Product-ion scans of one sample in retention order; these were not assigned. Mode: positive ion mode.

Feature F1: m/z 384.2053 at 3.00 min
mass | RA
:--- | :---
89.0576 | 123
177.1076 | 52
183.1140 | 62
198.9825 | 55
207.1013 | 53
236.1675 | 52
315.1420 | 68
331.1438 | 52
354.8756 | 52
373.2182 | 73
382.1479 | 52
382.1811 | 68
382.2323 | 61
384.2055 | 999

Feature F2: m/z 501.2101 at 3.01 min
mass | RA
:--- | :---
149.0574 | 65
158.0792 | 41
234.0033 | 49
235.0259 | 43
243.1112 | 51
267.1341 | 59
283.1189 | 47
439.2770 | 48
463.1833 | 43
466.1686 | 47
498.2436 | 129
499.1620 | 75
499.2123 | 94
501.2084 | 999

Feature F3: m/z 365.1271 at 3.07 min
mass | RA
:--- | :---
117.0724 | 543
127.0552 | 526
197.0078 | 508
201.0045 | 526
207.1426 | 543
233.0991 | 999
239.1818 | 649
288.0834 | 543
291.1397 | 508
334.0978 | 508
347.1983 | 842
363.1457 | 508
363.1807 | 719
363.2121 | 701

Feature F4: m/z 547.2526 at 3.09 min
mass | RA
:--- | :---
155.0724 | 41
233.0782 | 180
234.0814 | 43
251.1028 | 54
268.0678 | 45
307.1527 | 52
331.1740 | 41
337.1040 | 999
338.1108 | 249
339.6933 | 46
420.8626 | 48
544.0209 | 44
545.3040 | 165
547.2512 | 204

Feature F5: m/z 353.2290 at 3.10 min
mass | RA
:--- | :---
83.0637 | 109
119.0062 | 100
156.0689 | 112
223.1315 | 123
230.0790 | 112
242.9294 | 95
273.0652 | 92
279.1276 | 115
285.0343 | 106
286.0666 | 129
351.1393 | 175
351.1860 | 290
351.2244 | 419
353.2298 | 999

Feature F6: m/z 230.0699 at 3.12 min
mass | RA
:--- | :---
95.0489 | 46
105.0332 | 600
106.0375 | 82
149.0601 | 182
150.0614 | 125
160.9930 | 68
163.0296 | 100
179.0003 | 96
181.0382 | 88
197.0108 | 250
207.0528 | 69
215.0222 | 545
225.0642 | 74
230.0698 | 999

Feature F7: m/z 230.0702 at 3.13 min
mass | RA
:--- | :---
105.0333 | 830
106.0389 | 65
145.0170 | 58
149.0586 | 234
150.0620 | 146
160.9910 | 130
179.0008 | 85
181.0369 | 127
197.0126 | 375
198.0160 | 64
212.1008 | 50
215.0228 | 459
225.0627 | 75
230.0696 | 999

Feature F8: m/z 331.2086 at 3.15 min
mass | RA
:--- | :---
86.0980 | 39
105.0356 | 102
127.0778 | 43
145.0569 | 40
149.0591 | 606
150.0655 | 80
177.0572 | 50
190.0778 | 40
192.0845 | 43
230.0750 | 43
248.0657 | 42
329.0910 | 40
329.1937 | 76
331.2080 | 999

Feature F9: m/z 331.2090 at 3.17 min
mass | RA
:--- | :---
105.0329 | 35
109.1012 | 23
144.0948 | 23
149.0585 | 435
150.0362 | 22
150.0635 | 38
163.0881 | 27
191.0325 | 29
255.1124 | 28
283.0469 | 31
296.0824 | 24
329.1501 | 73
329.1940 | 131
331.2085 | 999

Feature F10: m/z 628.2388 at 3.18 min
mass | RA
:--- | :---
137.0562 | 158
151.0751 | 148
181.0481 | 999
183.9579 | 99
193.0863 | 113
255.0954 | 113
265.1496 | 123
320.1736 | 104
331.1506 | 187
332.1549 | 118
343.1078 | 113
415.2273 | 109
421.1548 | 116
598.2236 | 259

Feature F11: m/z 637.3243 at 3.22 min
mass | RA
:--- | :---
180.1020 | 52
211.1200 | 64
271.1428 | 102
285.1577 | 64
323.1858 | 103
343.0822 | 50
343.1654 | 727
344.1722 | 999
345.1760 | 158
346.1774 | 77
469.2547 | 155
512.2454 | 162
634.3414 | 52
637.3250 | 781

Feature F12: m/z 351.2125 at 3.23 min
mass | RA
:--- | :---
138.1011 | 54
147.0480 | 53
197.0863 | 53
252.1499 | 54
274.1699 | 58
277.2144 | 78
291.1807 | 53
293.1416 | 74
301.1441 | 53
315.2063 | 61
336.3053 | 53
349.1540 | 88
349.2002 | 53
351.2130 | 999

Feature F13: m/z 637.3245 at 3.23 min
mass | RA
:--- | :---
133.0840 | 88
284.1524 | 94
285.1578 | 108
295.1571 | 110
305.1371 | 113
323.1509 | 103
323.1764 | 106
343.1624 | 248
344.1379 | 131
344.1705 | 999
345.1750 | 159
346.1784 | 87
633.8486 | 99
637.3253 | 923

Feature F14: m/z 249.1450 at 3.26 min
mass | RA
:--- | :---
118.0458 | 63
123.0802 | 51
156.0093 | 53
166.0570 | 59
172.0743 | 113
189.0322 | 51
219.0900 | 51
224.0242 | 94
224.9947 | 53
227.0489 | 53
232.1392 | 55
236.1101 | 70
236.9232 | 51
249.1473 | 999

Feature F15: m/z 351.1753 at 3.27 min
mass | RA
:--- | :---
74.8733 | 116
179.1052 | 103
235.0931 | 999
236.0963 | 138
240.0721 | 160
275.1486 | 138
277.0990 | 191
285.0634 | 204
293.1378 | 313
293.1753 | 404
294.1487 | 213
297.2217 | 119
306.1198 | 119
349.1894 | 410

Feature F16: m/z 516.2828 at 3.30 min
mass | RA
:--- | :---
89.0576 | 152
164.9292 | 70
184.9431 | 87
188.0995 | 107
191.1400 | 105
197.0124 | 109
211.1684 | 470
233.0764 | 80
334.0362 | 78
505.2976 | 150
513.2222 | 113
513.7686 | 82
514.3069 | 109
516.2858 | 999

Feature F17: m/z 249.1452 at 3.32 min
mass | RA
:--- | :---
129.0501 | 53
161.0211 | 86
168.0263 | 74
171.0313 | 53
171.1194 | 45
173.0978 | 134
196.0550 | 53
199.0756 | 49
207.0954 | 64
215.1411 | 51
219.0316 | 70
227.0420 | 45
230.1859 | 47
249.1471 | 999

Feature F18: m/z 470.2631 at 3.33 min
mass | RA
:--- | :---
119.0504 | 72
126.0925 | 122
133.0657 | 79
166.0850 | 90
180.0998 | 99
261.1090 | 70
271.1505 | 72
302.1629 | 92
303.1644 | 93
344.1700 | 93
345.1236 | 115
345.1807 | 607
468.2577 | 101
470.2621 | 999

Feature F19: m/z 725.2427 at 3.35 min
mass | RA
:--- | :---
181.0462 | 37
303.0888 | 37
305.1774 | 42
337.1120 | 58
343.1505 | 36
390.0405 | 36
400.2792 | 37
472.1982 | 36
473.2113 | 56
721.3884 | 57
721.8884 | 134
721.9442 | 37
722.3983 | 94
725.2421 | 999

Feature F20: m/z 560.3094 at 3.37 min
mass | RA
:--- | :---
89.0591 | 88
133.0839 | 96
207.1374 | 98
254.1429 | 199
290.1892 | 78
316.1277 | 70
337.1027 | 283
451.6568 | 82
486.0195 | 72
549.8284 | 110
557.2990 | 168
557.8105 | 102
558.3275 | 205
560.3120 | 999

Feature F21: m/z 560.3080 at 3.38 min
mass | RA
:--- | :---
171.1197 | 121
188.1085 | 150
199.1098 | 102
250.0841 | 102
310.0662 | 134
316.1247 | 144
337.1120 | 124
347.1818 | 121
351.0459 | 105
481.1582 | 102
525.2775 | 134
557.2977 | 188
557.8724 | 124
560.3115 | 999

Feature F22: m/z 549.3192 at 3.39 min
mass | RA
:--- | :---
177.1106 | 55
220.9970 | 43
233.0793 | 136
234.0770 | 40
246.0822 | 82
254.1402 | 47
326.3675 | 55
337.1038 | 999
338.1065 | 179
339.1055 | 67
342.1404 | 43
502.1491 | 40
547.1693 | 44
547.2462 | 56

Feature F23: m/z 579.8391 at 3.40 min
mass | RA
:--- | :---
87.0461 | 375
89.0564 | 270
124.0404 | 309
133.0827 | 335
166.0871 | 401
177.1142 | 434
209.0831 | 414
267.1551 | 618
268.0824 | 559
276.1594 | 368
337.1027 | 999
338.1075 | 440
571.8277 | 500
579.8442 | 355

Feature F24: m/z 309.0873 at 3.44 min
mass | RA
:--- | :---
107.0512 | 268
131.0507 | 236
159.0842 | 114
184.9819 | 106
192.0687 | 112
205.0775 | 199
206.0800 | 194
207.0070 | 109
236.0722 | 122
263.0806 | 999
264.0804 | 109
281.0959 | 282
292.2248 | 122
307.1704 | 321

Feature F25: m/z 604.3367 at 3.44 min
mass | RA
:--- | :---
133.0879 | 272
144.0761 | 279
289.1038 | 167
305.1402 | 131
365.1457 | 269
489.2143 | 160
501.2614 | 131
562.3424 | 141
593.8424 | 134
601.3117 | 164
601.8443 | 134
602.2249 | 128
602.2594 | 160
604.3404 | 999

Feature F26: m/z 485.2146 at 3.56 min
mass | RA
:--- | :---
150.0964 | 71
176.0704 | 80
222.8297 | 80
249.0771 | 88
259.1032 | 78
306.1416 | 80
334.1021 | 93
344.0885 | 83
396.6761 | 73
400.1322 | 73
402.1136 | 73
482.2614 | 124
483.1849 | 110
485.2103 | 999

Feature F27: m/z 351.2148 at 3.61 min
mass | RA
:--- | :---
111.0460 | 17
171.0735 | 17
240.9028 | 23
243.2902 | 17
247.0835 | 19
295.0245 | 20
304.1189 | 22
318.0864 | 18
323.2060 | 20
333.1400 | 18
333.2052 | 36
349.1953 | 190
349.2562 | 19
351.2126 | 999

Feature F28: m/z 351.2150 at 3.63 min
mass | RA
:--- | :---
82.0245 | 33
109.0295 | 37
123.0435 | 59
135.0837 | 37
138.8288 | 42
151.0961 | 32
170.0377 | 32
227.9929 | 44
245.0853 | 32
257.8325 | 33
258.1192 | 34
321.1584 | 36
349.1987 | 245
351.2135 | 999

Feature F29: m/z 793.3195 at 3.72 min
mass | RA
:--- | :---
167.0687 | 101
202.0508 | 92
251.0602 | 133
319.0705 | 95
337.1029 | 999
338.1123 | 225
350.1335 | 98
423.1069 | 92
454.1983 | 98
466.2353 | 98
542.8179 | 92
562.1920 | 98
635.1342 | 107
790.3084 | 98

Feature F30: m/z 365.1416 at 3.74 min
mass | RA
:--- | :---
126.0912 | 359
169.0254 | 325
192.1464 | 516
195.0867 | 314
206.0889 | 494
217.1244 | 382
221.1137 | 550
235.1298 | 427
255.1668 | 337
265.0790 | 325
337.2016 | 370
340.1259 | 382
363.1790 | 494
363.2091 | 999

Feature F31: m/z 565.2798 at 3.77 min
mass | RA
:--- | :---
137.0595 | 72
193.1169 | 46
251.1596 | 44
295.1312 | 46
324.0185 | 46
333.1215 | 50
335.2232 | 44
336.1909 | 58
337.1058 | 999
338.1042 | 305
376.0886 | 46
563.2419 | 55
563.2795 | 64
563.3620 | 90

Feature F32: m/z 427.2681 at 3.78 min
mass | RA
:--- | :---
134.1055 | 110
157.0758 | 88
160.9950 | 181
251.1604 | 88
270.1000 | 79
278.1123 | 76
297.1028 | 86
335.2183 | 114
371.2559 | 88
405.7241 | 95
416.2107 | 83
425.2128 | 79
425.2565 | 181
427.2684 | 999

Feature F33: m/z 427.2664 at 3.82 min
mass | RA
:--- | :---
124.0761 | 42
140.0661 | 41
153.0557 | 41
153.1341 | 55
158.9286 | 45
171.0112 | 46
181.1223 | 38
191.1474 | 41
199.0600 | 43
313.3320 | 47
335.1003 | 42
404.1926 | 42
425.2442 | 100
427.2643 | 999

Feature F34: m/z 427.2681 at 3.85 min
mass | RA
:--- | :---
79.0514 | 113
119.0930 | 191
161.0957 | 157
180.1028 | 100
233.0828 | 103
257.1474 | 103
265.1919 | 103
345.1183 | 113
368.1705 | 163
382.9205 | 122
397.2157 | 106
425.1707 | 135
425.2499 | 144
427.2676 | 999

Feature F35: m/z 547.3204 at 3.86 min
mass | RA
:--- | :---
181.0507 | 70
219.0752 | 70
233.0832 | 143
299.1855 | 85
300.1750 | 166
307.1500 | 113
309.1991 | 83
337.1031 | 999
337.1996 | 87
338.1117 | 211
535.1920 | 72
545.3430 | 89
545.7337 | 72
547.3275 | 283

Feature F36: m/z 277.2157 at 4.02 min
mass | RA
:--- | :---
93.0698 | 86
95.0885 | 89
109.0997 | 105
123.0825 | 83
136.1186 | 86
163.0728 | 141
165.1258 | 86
177.1566 | 80
189.1150 | 132
215.0823 | 86
235.1164 | 132
259.2103 | 95
273.0636 | 98
277.2184 | 999

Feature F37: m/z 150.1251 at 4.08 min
mass | RA
:--- | :---
85.0898 | 17
95.0502 | 19
105.0350 | 120
122.0273 | 34
129.0472 | 27
132.0000 | 18
133.0667 | 14
135.1053 | 130
136.1112 | 17
137.9889 | 20
150.1271 | 999

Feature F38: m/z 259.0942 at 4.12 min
mass | RA
:--- | :---
81.0698 | 55
98.0676 | 66
121.0902 | 59
128.0670 | 73
139.8919 | 88
141.0906 | 53
142.0625 | 59
182.0647 | 59
218.9955 | 119
223.1805 | 77
224.1060 | 55
229.1366 | 75
241.1180 | 68
259.0963 | 999

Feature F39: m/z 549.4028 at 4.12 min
mass | RA
:--- | :---
143.1117 | 143
227.2373 | 76
233.0765 | 147
337.1013 | 999
338.0932 | 133
339.1106 | 112
348.6923 | 78
400.1057 | 97
454.3479 | 83
533.1167 | 97
546.2783 | 88
547.0013 | 83
547.3143 | 83
549.3993 | 469

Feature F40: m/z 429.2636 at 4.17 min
mass | RA
:--- | :---
93.0694 | 165
121.0999 | 125
125.0971 | 75
149.0610 | 183
175.0798 | 105
178.9998 | 90
232.0309 | 84
235.0881 | 78
271.0899 | 110
374.2391 | 105
381.1473 | 105
405.7308 | 84
427.2708 | 163
429.2648 | 999

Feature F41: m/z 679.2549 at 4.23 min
mass | RA
:--- | :---
131.0856 | 44
229.0501 | 47
242.0759 | 44
259.0941 | 51
292.2307 | 46
322.8319 | 51
337.1016 | 369
338.1060 | 112
365.1359 | 999
366.1349 | 247
378.0538 | 54
478.2885 | 54
575.7458 | 44
663.3654 | 51

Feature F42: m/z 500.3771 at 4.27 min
mass | RA
:--- | :---
135.1249 | 620
149.0582 | 802
175.1335 | 999
179.0083 | 530
191.1415 | 500
217.2001 | 651
233.1611 | 696
259.0869 | 500
371.2558 | 530
379.1598 | 530
379.1940 | 545
452.0073 | 515
483.3389 | 939
500.3832 | 711

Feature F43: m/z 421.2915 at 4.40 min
mass | RA
:--- | :---
105.0340 | 95
187.1484 | 86
246.9292 | 86
293.1122 | 134
323.2789 | 117
333.2170 | 100
364.9881 | 128
375.2112 | 92
399.1178 | 114
404.2477 | 106
419.2093 | 153
419.2463 | 153
419.2823 | 220
421.2938 | 999

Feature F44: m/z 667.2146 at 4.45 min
mass | RA
:--- | :---
337.1046 | 508
338.1057 | 84
353.0371 | 30
353.0981 | 999
354.1025 | 238
355.1044 | 29

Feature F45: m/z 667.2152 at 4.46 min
mass | RA
:--- | :---
139.0785 | 26
265.9778 | 28
336.1927 | 29
337.1029 | 547
338.1061 | 128
351.2284 | 21
353.0997 | 999
353.2484 | 27
354.1018 | 130
355.1110 | 37
368.2172 | 26
461.1576 | 24
492.2878 | 21
665.3290 | 29

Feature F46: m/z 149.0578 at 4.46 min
mass | RA
:--- | :---
105.0322 | 300
106.0302 | 29
116.0624 | 23
120.0814 | 49
135.1024 | 167
149.0591 | 999

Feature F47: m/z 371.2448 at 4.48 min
mass | RA
:--- | :---
121.0273 | 944
121.1034 | 722
166.0874 | 888
184.1205 | 861
192.0281 | 888
195.0783 | 861
213.1638 | 805
219.1144 | 694
247.0713 | 722
269.1722 | 777
299.0970 | 777
307.1984 | 749
311.2731 | 749
340.1757 | 999

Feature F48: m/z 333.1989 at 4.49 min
mass | RA
:--- | :---
105.0303 | 43
149.0271 | 54
149.0595 | 999
150.0689 | 70
178.9417 | 44
185.1155 | 59
195.1078 | 62
238.2525 | 44
279.2286 | 86
287.0068 | 59
293.1263 | 56
296.1212 | 44
317.2094 | 52
331.2149 | 71

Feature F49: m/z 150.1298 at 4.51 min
mass | RA
:--- | :---
76.0900 | 25
77.0375 | 18
105.0337 | 123
107.0431 | 20
121.0290 | 48
122.0178 | 15
125.9418 | 17
135.1032 | 165
150.1265 | 999

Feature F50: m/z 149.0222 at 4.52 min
mass | RA
:--- | :---
77.0334 | 54
95.0505 | 62
105.0334 | 846
111.0428 | 59
120.0593 | 51
121.0255 | 164
134.0904 | 79
135.1028 | 322
149.0221 | 999

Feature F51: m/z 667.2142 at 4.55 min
mass | RA
:--- | :---
185.1400 | 56
337.1043 | 999
338.1090 | 180
345.1884 | 56
349.1949 | 66
353.0978 | 790
354.1009 | 124
357.2095 | 53
439.0615 | 53
549.2282 | 92
550.2226 | 68
551.2126 | 77
609.2509 | 103
610.2572 | 58

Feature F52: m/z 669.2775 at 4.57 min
mass | RA
:--- | :---
184.0779 | 170
227.1404 | 147
252.1317 | 116
337.1037 | 477
339.1356 | 106
353.0982 | 498
354.1130 | 211
356.9163 | 116
489.2036 | 123
527.2505 | 112
549.2360 | 153
609.2496 | 525
667.4543 | 119
669.2774 | 999

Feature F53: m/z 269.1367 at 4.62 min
mass | RA
:--- | :---
100.0840 | 648
129.0676 | 756
135.1123 | 675
147.1158 | 648
149.1302 | 594
167.1441 | 675
175.1443 | 810
177.1583 | 864
195.1713 | 999
222.1116 | 810
229.2123 | 837
250.1444 | 810
251.1914 | 702
257.9959 | 702

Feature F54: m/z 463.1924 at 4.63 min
mass | RA
:--- | :---
133.1008 | 70
140.0754 | 71
144.0824 | 62
186.0912 | 62
232.9155 | 66
268.1613 | 71
285.0620 | 66
319.2502 | 68
326.1213 | 71
394.1429 | 64
460.2322 | 60
460.2710 | 66
461.3028 | 107
463.1917 | 999

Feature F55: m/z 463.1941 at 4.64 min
mass | RA
:--- | :---
93.0764 | 90
126.0947 | 80
128.0530 | 85
139.1111 | 72
170.1007 | 98
219.0866 | 88
276.1862 | 93
291.1206 | 88
413.1573 | 90
447.2569 | 82
453.8289 | 82
460.3391 | 85
461.2405 | 111
463.1935 | 999

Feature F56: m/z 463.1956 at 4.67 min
mass | RA
:--- | :---
99.0502 | 131
143.1110 | 106
163.0351 | 85
187.1119 | 100
227.1305 | 182
250.1842 | 88
292.1690 | 97
323.1103 | 88
338.1997 | 125
357.1076 | 94
371.4379 | 149
461.2854 | 118
461.3103 | 100
463.1887 | 999

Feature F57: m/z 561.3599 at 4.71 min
mass | RA
:--- | :---
263.1940 | 110
264.1150 | 116
307.1020 | 100
337.1012 | 110
365.0416 | 106
376.2455 | 106
405.2010 | 110
434.7253 | 106
445.2489 | 116
445.3031 | 106
465.2294 | 123
471.2442 | 110
559.3199 | 120
561.3585 | 999

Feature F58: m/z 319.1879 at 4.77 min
mass | RA
:--- | :---
147.1143 | 118
156.1413 | 118
196.0800 | 90
201.1733 | 104
203.0501 | 177
214.1436 | 135
215.0454 | 108
225.1678 | 101
245.1170 | 118
271.2081 | 104
317.1429 | 149
317.1781 | 90
317.2063 | 104
319.1879 | 999

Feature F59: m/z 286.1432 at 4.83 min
mass | RA
:--- | :---
81.0715 | 54
85.0642 | 60
115.0536 | 52
135.0401 | 154
139.1134 | 54
155.0576 | 95
171.0463 | 136
173.0891 | 60
183.0568 | 64
201.0526 | 305
202.0641 | 66
228.1094 | 56
267.1978 | 86
286.1467 | 999

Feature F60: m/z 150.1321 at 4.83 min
mass | RA
:--- | :---
95.0486 | 76
105.0329 | 388
106.0358 | 97
117.0598 | 79
119.0699 | 90
135.1045 | 999
136.1072 | 151

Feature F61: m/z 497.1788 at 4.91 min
mass | RA
:--- | :---
89.0607 | 152
175.0144 | 108
199.0866 | 100
251.1698 | 97
261.1259 | 123
265.1791 | 100
298.6785 | 132
337.0615 | 100
337.1031 | 103
382.0919 | 114
460.3803 | 105
473.1157 | 94
495.1906 | 91
497.1817 | 999

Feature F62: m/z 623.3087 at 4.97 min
mass | RA
:--- | :---
95.0515 | 100
99.0780 | 88
162.0500 | 91
236.1409 | 110
256.1451 | 104
257.1657 | 104
350.1996 | 100
532.2230 | 91
591.2603 | 94
620.3364 | 122
620.3853 | 97
621.2965 | 131
621.4182 | 999
623.3175 | 198

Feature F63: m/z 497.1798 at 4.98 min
mass | RA
:--- | :---
129.0483 | 55
147.1154 | 43
157.0804 | 39
163.0771 | 49
233.0807 | 38
277.0640 | 186
278.0723 | 47
337.1067 | 51
380.2145 | 38
381.0985 | 50
387.4176 | 43
494.3207 | 49
495.3020 | 50
497.1774 | 999

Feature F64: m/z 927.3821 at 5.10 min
mass | RA
:--- | :---
193.1112 | 81
222.0856 | 127
238.0340 | 76
321.9282 | 92
323.1820 | 97
365.2129 | 178
568.2751 | 122
748.3365 | 108
807.3392 | 104
867.3658 | 127
868.3754 | 235
923.0135 | 443
924.0171 | 212
927.3822 | 999

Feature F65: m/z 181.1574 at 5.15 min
mass | RA
:--- | :---
113.9854 | 61
119.0829 | 63
121.0780 | 70
135.1165 | 58
137.0142 | 82
158.0394 | 70
163.1474 | 119
165.0403 | 53
181.1568 | 999

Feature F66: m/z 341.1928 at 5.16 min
mass | RA
:--- | :---
95.0884 | 70
105.0350 | 136
143.0244 | 70
163.0762 | 322
174.1300 | 68
176.0998 | 63
181.1567 | 65
218.0749 | 58
219.1863 | 85
291.3626 | 85
303.1607 | 61
339.1018 | 90
339.1125 | 112
341.1967 | 999

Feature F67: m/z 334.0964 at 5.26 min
mass | RA
:--- | :---
105.0336 | 105
149.0593 | 999
150.0632 | 153
197.0123 | 30
215.0219 | 46
334.0960 | 261

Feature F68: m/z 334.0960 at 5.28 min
mass | RA
:--- | :---
105.0334 | 139
149.0594 | 999
150.0629 | 121
179.0010 | 21
197.0114 | 43
215.0222 | 48
334.0969 | 214

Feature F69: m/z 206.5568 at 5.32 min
mass | RA
:--- | :---
77.0430 | 80
105.0339 | 999
106.0357 | 69
131.8867 | 82
148.1252 | 72
150.9879 | 118
160.9894 | 82
165.1115 | 164
166.0940 | 100
179.0000 | 190
195.0426 | 226
197.0123 | 149
197.8023 | 80
204.0550 | 82

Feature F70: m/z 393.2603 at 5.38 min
mass | RA
:--- | :---
125.0596 | 40
157.0674 | 40
183.1103 | 42
207.1043 | 58
239.1436 | 46
245.1005 | 37
287.0226 | 33
337.1014 | 138
349.2851 | 46
353.1631 | 62
354.1735 | 36
373.0695 | 36
391.2135 | 39
393.2603 | 999

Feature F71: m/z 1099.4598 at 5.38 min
mass | RA
:--- | :---
119.0874 | 78
229.1012 | 92
337.1129 | 129
370.0919 | 92
513.3535 | 90
537.0638 | 101
783.4274 | 84
799.3574 | 106
799.3929 | 84
832.8154 | 92
859.3732 | 131
1008.5379 | 101
1039.4305 | 238
1099.4594 | 999

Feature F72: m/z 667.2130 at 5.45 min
mass | RA
:--- | :---
217.0781 | 30
233.0803 | 44
247.0883 | 39
293.1735 | 36
330.1765 | 34
337.1038 | 999
338.1057 | 107
339.2492 | 112
353.0732 | 56
355.2198 | 79
373.2296 | 127
573.2857 | 33
664.3430 | 40
665.4568 | 80

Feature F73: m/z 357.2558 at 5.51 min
mass | RA
:--- | :---
125.0956 | 25
129.0355 | 27
151.0762 | 24
163.0713 | 52
261.2276 | 32
295.2281 | 57
318.0076 | 37
319.1640 | 32
341.2734 | 31
347.2001 | 47
355.1131 | 26
355.2281 | 28
355.2808 | 114
357.2595 | 999

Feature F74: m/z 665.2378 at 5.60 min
mass | RA
:--- | :---
204.2126 | 27
279.8231 | 25
336.8608 | 34
337.1034 | 847
338.1066 | 104
339.1184 | 52
350.3711 | 30
351.1210 | 999
352.1208 | 310
353.1271 | 38
357.1432 | 29
662.4225 | 27
663.3581 | 30
663.4240 | 35

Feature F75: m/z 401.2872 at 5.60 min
mass | RA
:--- | :---
121.1012 | 18
126.9556 | 16
142.0984 | 17
185.0687 | 16
215.0284 | 17
217.1233 | 18
282.2276 | 16
288.0273 | 22
355.2704 | 17
365.1047 | 22
384.3048 | 42
385.2868 | 16
399.3145 | 23
401.2839 | 999

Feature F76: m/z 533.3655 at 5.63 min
mass | RA
:--- | :---
79.0532 | 30
125.0931 | 23
164.9303 | 49
180.0700 | 23
217.0539 | 32
276.0893 | 25
339.2457 | 23
389.0433 | 28
432.4911 | 28
433.2538 | 28
519.5142 | 30
531.3223 | 33
531.3654 | 111
533.3687 | 999

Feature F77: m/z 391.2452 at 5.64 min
mass | RA
:--- | :---
98.0965 | 42
115.0361 | 61
119.9553 | 34
126.0990 | 35
141.0986 | 34
169.0662 | 43
173.0135 | 43
249.8748 | 59
258.9886 | 36
371.3401 | 38
376.2449 | 34
389.2160 | 35
389.2429 | 46
391.2440 | 999

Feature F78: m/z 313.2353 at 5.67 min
mass | RA
:--- | :---
95.0856 | 21
97.0693 | 20
105.0376 | 28
123.1208 | 18
135.1188 | 38
149.0592 | 884
150.0630 | 27
199.1475 | 32
252.9148 | 22
267.0593 | 19
270.0928 | 21
270.2848 | 19
311.2605 | 18
313.2347 | 999

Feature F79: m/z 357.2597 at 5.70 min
mass | RA
:--- | :---
95.0855 | 41
97.0680 | 53
105.0344 | 45
113.0936 | 47
119.0869 | 53
144.0769 | 48
149.1350 | 51
169.1001 | 42
247.0880 | 42
297.0551 | 45
340.2822 | 74
341.2624 | 51
355.2812 | 82
357.2608 | 999

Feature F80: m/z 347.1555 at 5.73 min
mass | RA
:--- | :---
156.0699 | 78
163.0809 | 97
171.0312 | 91
182.1259 | 85
202.9270 | 115
203.0189 | 139
235.0338 | 356
257.1425 | 87
267.0738 | 94
291.0942 | 275
291.2335 | 91
292.0982 | 81
345.2411 | 85
347.1554 | 999

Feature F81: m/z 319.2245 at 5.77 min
mass | RA
:--- | :---
110.1066 | 30
111.0650 | 30
223.1301 | 25
230.1630 | 33
235.0869 | 22
249.0771 | 27
269.0195 | 20
290.0971 | 26
301.2163 | 287
302.1712 | 31
302.2107 | 80
316.9950 | 25
317.1970 | 27
319.2225 | 999

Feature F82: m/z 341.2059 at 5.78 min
mass | RA
:--- | :---
105.0326 | 253
106.0348 | 34
123.1174 | 46
163.0738 | 999
164.0816 | 39
205.1970 | 42
240.2072 | 30
242.1615 | 38
295.1222 | 34
318.8915 | 35
323.1892 | 44
339.1084 | 124
339.1687 | 32
341.2071 | 449

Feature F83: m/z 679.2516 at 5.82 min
mass | RA
:--- | :---
337.1046 | 999
338.1069 | 196
339.1073 | 27
365.1359 | 618
366.1385 | 134
676.4020 | 21

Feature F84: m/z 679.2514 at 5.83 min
mass | RA
:--- | :---
337.1033 | 999
338.1080 | 248
339.1091 | 30
365.1350 | 621
366.1382 | 153
367.1364 | 24
676.3972 | 22

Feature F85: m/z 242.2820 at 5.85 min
mass | RA
:--- | :---
85.0609 | 66
85.0995 | 45
99.0413 | 90
99.1149 | 48
105.0160 | 69
124.1232 | 64
163.1464 | 69
169.9890 | 85
173.0632 | 58
185.9254 | 72
196.9615 | 42
225.0842 | 48
242.2839 | 999

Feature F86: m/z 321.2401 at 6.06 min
mass | RA
:--- | :---
83.0853 | 40
120.0772 | 40
164.9198 | 36
266.8731 | 44
277.1359 | 61
303.2099 | 67
319.2289 | 113
321.2396 | 999

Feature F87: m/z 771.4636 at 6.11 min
mass | RA
:--- | :---
89.0594 | 51
121.0629 | 18
133.0839 | 40
144.0768 | 16
177.1101 | 28
247.2038 | 26
265.1704 | 18
291.2294 | 31
728.3998 | 17
760.4626 | 16
760.9657 | 18
768.9842 | 260
769.4860 | 221
771.4617 | 999

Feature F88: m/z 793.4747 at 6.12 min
mass | RA
:--- | :---
89.0598 | 50
121.0628 | 23
133.0853 | 26
166.0909 | 14
177.1123 | 28
247.2055 | 20
291.2370 | 19
451.2472 | 16
551.3108 | 13
750.4200 | 18
790.8984 | 14
790.9971 | 255
791.4989 | 234
793.4769 | 999

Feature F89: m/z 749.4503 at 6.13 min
mass | RA
:--- | :---
89.0599 | 36
133.0841 | 40
144.0775 | 20
177.1124 | 20
247.2033 | 26
291.2270 | 18
359.2961 | 151
360.2979 | 22
706.4006 | 16
738.4612 | 19
738.9588 | 22
746.9701 | 234
747.4727 | 213
749.4498 | 999

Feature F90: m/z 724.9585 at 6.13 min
mass | RA
:--- | :---
89.0606 | 268
133.0865 | 193
177.1124 | 104
221.1357 | 95
247.2061 | 155
291.2302 | 108
407.2076 | 66
451.2318 | 67
463.2519 | 76
684.3787 | 67
684.8854 | 78
722.4819 | 169
722.9824 | 119
724.9575 | 999

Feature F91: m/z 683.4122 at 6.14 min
mass | RA
:--- | :---
89.0606 | 32
133.0846 | 42
165.0903 | 13
177.1108 | 26
221.1350 | 17
247.2055 | 27
265.1630 | 13
291.2310 | 17
365.1343 | 16
672.4240 | 28
672.9250 | 20
680.9318 | 246
681.4371 | 184
683.4114 | 999

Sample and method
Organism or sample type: Homo sapiens
MS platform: maXis
Material: feces
Study: Danone fermentation study
Tags: fecal, fermentation, fermented foods
